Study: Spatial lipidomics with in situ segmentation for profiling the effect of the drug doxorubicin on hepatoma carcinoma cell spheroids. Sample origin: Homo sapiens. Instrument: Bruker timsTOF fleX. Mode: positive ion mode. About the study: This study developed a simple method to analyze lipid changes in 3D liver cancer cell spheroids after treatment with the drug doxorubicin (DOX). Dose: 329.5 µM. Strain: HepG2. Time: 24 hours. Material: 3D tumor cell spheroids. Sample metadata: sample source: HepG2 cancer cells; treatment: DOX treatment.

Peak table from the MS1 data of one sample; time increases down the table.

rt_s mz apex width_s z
205 261.084 4.9e3 1 -
205 527.151 4.8e3 1 1
205 203.049 4.7e3 0 1
205 283.066 4.3e3 1 1
205 535.091 3.9e3 0 1
206 782.557 3.8e3 2 -
206 760.575 8.8e3 2 1
206 732.544 7.5e3 2 1
206 786.590 6.7e3 2 1
206 758.559 5.7e3 2 1
207 239.102 4.7e3 1 1
207 273.035 1.0e4 1 1
208 261.084 5.7e3 1 1
208 527.151 5.3e3 1 1
208 283.066 4.1e3 1 1
208 395.111 9.0e3 1 1
208 184.070 5.9e3 1 -
208 760.574 4.0e3 1 -
209 361.967 5.7e3 1 1
209 758.560 5.5e3 0 -
209 527.152 3.9e3 1 -
209 395.111 8.7e3 1 1
209 381.074 4.7e3 1 -
210 395.111 6.2e3 0 -
210 367.105 6.1e3 0 -
210 527.152 4.0e3 0 -
210 758.559 6.7e3 1 1
210 433.233 6.3e3 1 1
210 245.041 5.1e3 0 -
210 357.973 4.1e3 1 1
210 361.967 1.5e4 0 1
210 344.965 5.8e3 0 1
210 732.544 9.4e3 1 1
210 760.575 1.1e4 1 1
210 786.590 6.3e3 1 -
211 366.104 2.2e4 1 1
211 395.111 6.6e3 1 -
214 203.049 3.7e3 1 -
214 283.066 4.4e3 1 -
214 395.111 7.0e3 2 1
214 261.084 4.1e3 3 -
214 527.151 5.7e3 1 -
214 239.102 4.5e3 1 1
216 344.965 4.4e3 1 1
216 357.973 3.7e3 1 -
216 361.967 1.1e4 1 1
217 348.065 6.6e3 0 1
217 245.041 4.0e3 1 -
217 760.575 1.4e4 1 1
217 732.544 1.2e4 1 1
217 786.590 9.3e3 1 1
217 758.559 8.1e3 1 1
217 433.233 6.0e3 1 1
217 395.111 5.3e3 1 -
218 273.035 7.7e3 1 1
218 365.125 4.6e3 0 -
218 782.557 4.0e3 3 1
219 760.575 7.6e3 2 -
219 786.590 5.1e3 2 -
219 758.560 4.9e3 2 1
219 732.544 5.7e3 2 1
220 273.035 1.1e4 1 -
220 239.102 5.2e3 0 -
220 261.084 4.2e3 1 1
220 395.111 6.3e3 2 1
220 527.151 4.5e3 2 1
221 239.102 4.3e3 1 1
223 433.233 6.5e3 1 1
223 245.041 5.1e3 0 -
223 361.967 1.2e4 1 1
223 357.973 4.8e3 1 1
223 247.085 4.8e3 1 -
223 344.965 4.7e3 1 1
223 348.066 4.7e3 0 1
223 760.575 1.2e4 1 1
223 732.544 1.0e4 1 1
223 786.590 7.9e3 1 1
223 758.560 7.7e3 1 1
223 457.014 3.7e3 0 -
224 782.557 4.7e3 4 1
226 732.544 7.8e3 2 -
227 395.111 8.4e3 1 1
227 261.084 5.3e3 1 -
227 283.066 4.9e3 1 1
227 527.151 5.6e3 2 1
227 239.102 4.1e3 2 1
229 760.575 1.4e4 2 1
229 732.544 1.3e4 2 1
229 361.967 9.8e3 1 1
229 786.590 9.6e3 2 1
229 758.559 8.9e3 1 1
229 245.040 4.0e3 0 -
229 433.233 3.9e3 2 1
229 706.528 3.8e3 2 1
230 395.111 7.6e3 1 1
230 261.084 5.4e3 0 1
230 239.102 4.3e3 1 1
230 760.575 6.7e3 0 -
230 732.544 5.0e3 0 -
230 786.590 3.8e3 0 -
231 782.557 4.1e3 2 -
231 760.574 8.0e3 1 1
231 786.591 5.3e3 1 1
231 184.070 1.3e4 1 1
231 732.544 6.1e3 1 1
231 758.559 4.5e3 1 1
233 273.035 1.2e4 1 1
233 361.967 4.1e3 1 -
233 395.111 7.8e3 1 1
233 283.066 4.4e3 1 -
233 261.084 4.1e3 2 1
234 239.102 3.9e3 1 -
235 527.151 4.4e3 2 1
235 433.233 5.2e3 1 1
235 245.041 4.4e3 0 -
235 361.967 1.0e4 1 1
235 247.084 4.2e3 1 1
235 344.965 4.2e3 1 1
236 706.529 3.9e3 1 1
236 760.575 1.5e4 1 1
236 732.544 1.3e4 1 1
236 786.590 1.1e4 1 1
236 758.560 9.0e3 1 1
236 782.557 5.4e3 1 -
236 808.573 4.2e3 1 1
236 395.111 7.3e3 1 1
236 261.084 5.5e3 1 1
236 239.103 4.1e3 1 1
237 184.070 1.5e4 1 -
237 732.544 7.9e3 1 1
237 786.590 6.9e3 1 1
237 758.559 6.0e3 1 1
238 760.575 1.1e4 1 1
238 273.035 7.8e3 0 1
238 782.557 6.3e3 1 1
238 808.572 4.4e3 1 1
239 273.036 1.2e4 1 1
240 395.111 7.9e3 1 1
240 261.084 5.0e3 1 1
240 527.151 4.8e3 2 -
240 283.066 4.5e3 1 1
240 239.102 3.9e3 1 1
242 433.233 4.8e3 1 -
242 361.967 8.1e3 1 1
242 732.544 1.2e4 1 1
242 760.574 1.2e4 1 1
242 786.590 1.0e4 1 1
242 758.559 8.4e3 1 1
243 395.111 7.3e3 1 1
243 261.084 5.0e3 1 1
244 760.575 1.4e4 1 1
244 786.590 1.2e4 1 1
244 732.544 1.1e4 1 1
244 273.036 8.8e3 1 1
244 758.559 8.6e3 1 1
244 782.557 7.6e3 1 1
244 808.573 5.7e3 1 1
244 395.111 4.8e3 1 -
244 754.525 4.5e3 1 1
245 273.035 1.4e4 1 1
247 395.111 7.4e3 1 1
247 261.084 4.5e3 1 -
247 239.102 4.4e3 1 1
248 527.151 5.3e3 1 1
248 365.125 3.9e3 0 -
249 361.967 8.5e3 1 1
249 760.575 1.8e4 1 1
249 732.544 1.5e4 1 1
249 786.590 1.2e4 1 1
249 758.559 1.1e4 1 1
249 782.557 7.0e3 1 1
249 706.529 4.3e3 1 1
249 433.233 4.1e3 1 1
249 808.573 5.7e3 1 -
249 754.526 4.3e3 1 1
250 395.111 4.9e3 1 1
251 758.560 7.7e3 1 1
251 782.557 7.4e3 1 1
251 808.572 5.4e3 1 1
251 754.526 4.2e3 1 1
252 760.575 1.5e4 1 1
252 786.590 1.0e4 1 1
252 732.544 1.0e4 1 1
252 273.035 1.4e4 1 1
253 395.111 8.4e3 1 1
253 527.151 4.3e3 1 -
254 261.084 4.7e3 1 -
255 273.035 1.6e4 1 -
256 782.557 4.4e3 1 -
256 361.967 7.4e3 0 1
256 247.085 4.0e3 0 1
256 433.233 4.9e3 1 1
256 732.544 1.1e4 1 1
256 759.563 3.8e3 1 -
257 395.111 5.5e3 1 1
258 754.526 4.6e3 2 -
258 780.541 3.8e3 2 1
258 784.573 4.1e3 2 -
258 395.111 4.7e3 1 1
258 273.036 1.9e4 0 1
